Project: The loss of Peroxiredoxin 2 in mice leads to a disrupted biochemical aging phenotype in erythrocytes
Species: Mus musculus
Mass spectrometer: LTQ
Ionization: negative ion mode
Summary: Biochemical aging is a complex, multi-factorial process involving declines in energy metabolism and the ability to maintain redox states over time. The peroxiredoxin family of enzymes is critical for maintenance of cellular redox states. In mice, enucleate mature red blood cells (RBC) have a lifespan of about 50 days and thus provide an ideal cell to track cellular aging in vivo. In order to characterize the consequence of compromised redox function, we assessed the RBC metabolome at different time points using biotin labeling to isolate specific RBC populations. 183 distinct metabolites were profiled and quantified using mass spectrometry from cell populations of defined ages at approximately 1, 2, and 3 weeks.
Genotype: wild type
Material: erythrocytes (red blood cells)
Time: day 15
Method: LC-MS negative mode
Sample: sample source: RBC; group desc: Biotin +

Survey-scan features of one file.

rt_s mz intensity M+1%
330 100.2 4.5e3 -
330 550.8 4.5e3 -
330 263.1 3.8e3 -
330 513.2 3.6e3 -
330 798.6 2.0e3 -
330 231.1 1.1e4 -
330 401.2 9.8e3 -
330 235.3 8.5e3 -
330 854.5 7.3e3 -
330 672.2 5.6e3 -
330 456.5 4.9e3 -
330 224.2 4.1e3 -
330 130.2 3.9e3 -
330 905.9 3.3e3 -
330 738.6 3.1e3 -
330 525.5 3.1e3 -
331 438.7 1.0e4 -
331 371.3 8.6e3 -
331 182.3 8.0e3 -
331 853.5 7.6e3 -
331 485.0 6.1e3 -
331 449.4 5.5e3 -
331 591.3 4.9e3 -
331 736.5 4.8e3 -
331 605.4 4.6e3 -
331 880.6 2.7e3 -
331 632.7 1.3e4 -
331 694.4 8.2e3 -
331 291.3 7.1e3 -
331 363.4 7.1e3 -
331 461.5 6.9e3 -
331 433.3 5.9e3 -
331 544.3 5.8e3 -
331 863.8 5.1e3 -
331 697.4 4.6e3 -
331 289.2 4.1e3 -
331 667.1 4.0e3 -
331 245.3 4.0e3 -
331 556.5 3.9e3 -
331 911.9 3.6e3 -
331 250.7 2.9e3 -
331 460.6 1.1e4 -
331 563.7 1.0e4 -
331 198.2 1.0e4 -
331 720.5 9.8e3 -
331 356.3 9.2e3 -
331 369.5 7.2e3 -
331 376.4 6.4e3 -
331 618.5 5.9e3 -
331 539.4 3.6e3 -
331 196.1 3.6e3 -
332 852.4 1.1e4 -
332 678.0 9.0e3 -
332 689.7 7.6e3 -
332 102.2 6.6e3 -
332 682.3 6.0e3 -
332 273.3 5.9e3 -
332 792.5 5.9e3 -
332 604.5 4.6e3 -
332 614.2 4.3e3 -
332 686.4 3.6e3 -
332 620.7 1.3e4 -
332 457.3 1.2e4 -
332 398.5 1.1e4 -
332 464.3 8.5e3 -
332 423.4 8.3e3 -
332 120.1 7.0e3 -
332 731.6 6.2e3 -
332 627.3 5.8e3 -
332 640.5 5.8e3 -
332 617.6 4.8e3 -
332 825.8 4.8e3 -
332 554.5 4.8e3 -
332 497.3 3.6e3 -
332 451.3 3.6e3 -
333 211.2 7.8e3 -
333 383.4 7.7e3 -
333 370.5 7.2e3 -
333 737.4 6.9e3 -
333 663.8 6.1e3 -
333 723.6 5.8e3 -
333 709.4 5.8e3 -
333 239.2 5.8e3 -
333 582.8 5.1e3 -
333 837.4 5.0e3 -
333 413.9 4.6e3 -
333 362.6 4.2e3 -
333 264.3 3.9e3 -
333 615.1 3.5e3 -
333 628.8 3.4e3 -
333 425.4 1.0e4 -
333 774.7 6.7e3 -
333 668.5 5.7e3 -
333 521.3 5.4e3 -
333 880.0 5.2e3 -
333 168.2 5.2e3 -
333 732.6 5.0e3 -
333 503.2 4.9e3 -
333 747.4 4.8e3 -
333 522.7 4.5e3 -
333 142.2 4.4e3 -
333 545.6 3.8e3 -
333 788.0 3.7e3 -
333 811.6 3.0e3 -
333 506.6 1.3e4 -
333 459.4 1.3e4 -
333 400.4 6.9e3 -
333 212.2 6.7e3 -
333 606.5 6.0e3 -
333 708.3 5.9e3 -
333 887.8 5.8e3 -
333 710.2 5.8e3 -
333 154.2 4.6e3 -
333 611.1 4.1e3 -
333 619.5 4.1e3 -
333 223.2 3.4e3 -
333 193.2 2.9e3 -
334 883.4 1.2e4 -
334 384.6 7.7e3 -
334 666.7 7.4e3 -
334 676.5 6.5e3 -
334 456.2 5.6e3 -
334 387.2 5.0e3 -
334 788.5 5.0e3 -
334 849.5 4.6e3 -
334 594.6 4.5e3 -
334 615.6 4.5e3 -
334 555.6 3.8e3 -
334 429.2 3.7e3 -
334 669.2 3.5e3 -
334 553.4 3.5e3 -
334 901.5 3.4e3 -
334 675.6 3.0e3 -
334 208.2 1.3e4 -
334 844.2 9.8e3 -
334 773.7 7.2e3 -
334 688.3 6.6e3 -
334 209.2 6.1e3 -
334 485.5 5.6e3 -
334 866.2 4.2e3 -
334 508.5 3.6e3 -
334 324.3 9.1e3 -
334 773.4 8.6e3 -
334 334.6 7.7e3 -
334 437.4 7.5e3 -
334 904.1 6.5e3 -
334 721.4 6.4e3 -
334 640.0 6.0e3 -
334 523.6 5.1e3 -
334 244.3 4.8e3 -
334 220.2 4.1e3 -
334 711.0 3.5e3 -
335 295.3 1.3e4 -
335 663.3 9.1e3 -
335 296.4 7.1e3 -
335 534.8 6.9e3 -
335 561.6 6.3e3 -
335 676.8 6.0e3 -
335 850.4 4.7e3 -
335 280.3 3.2e3 -
335 454.9 3.1e3 -
335 729.4 9.8e3 -
335 583.1 8.4e3 -
335 822.3 7.8e3 56
335 464.8 7.7e3 -
335 584.1 6.9e3 -
335 499.7 6.3e3 -
335 146.2 5.7e3 -
335 326.6 5.7e3 -
335 410.4 4.9e3 -
335 803.7 4.5e3 -
335 160.1 3.7e3 -
335 466.4 3.4e3 -
335 368.4 3.0e3 -
335 194.3 2.6e3 -
336 691.5 1.2e4 -
336 477.4 8.5e3 -
336 645.6 7.9e3 -
336 804.5 7.9e3 -
336 848.2 6.7e3 -
336 794.3 6.0e3 -
336 174.1 5.0e3 -
336 570.3 3.3e3 -
336 336.6 2.3e3 -
336 423.0 1.1e4 -
336 613.6 3.8e3 -
336 861.1 1.1e4 -
336 312.4 1.1e4 -
336 655.3 6.7e3 -
336 292.3 4.6e3 -
336 128.2 4.5e3 -
337 621.7 1.0e4 -
337 701.0 9.9e3 -
337 443.3 9.9e3 -
337 644.5 8.0e3 -
337 696.3 7.9e3 -
337 670.4 7.9e3 -
337 484.0 6.7e3 -
337 813.6 5.9e3 -
337 197.1 5.4e3 -
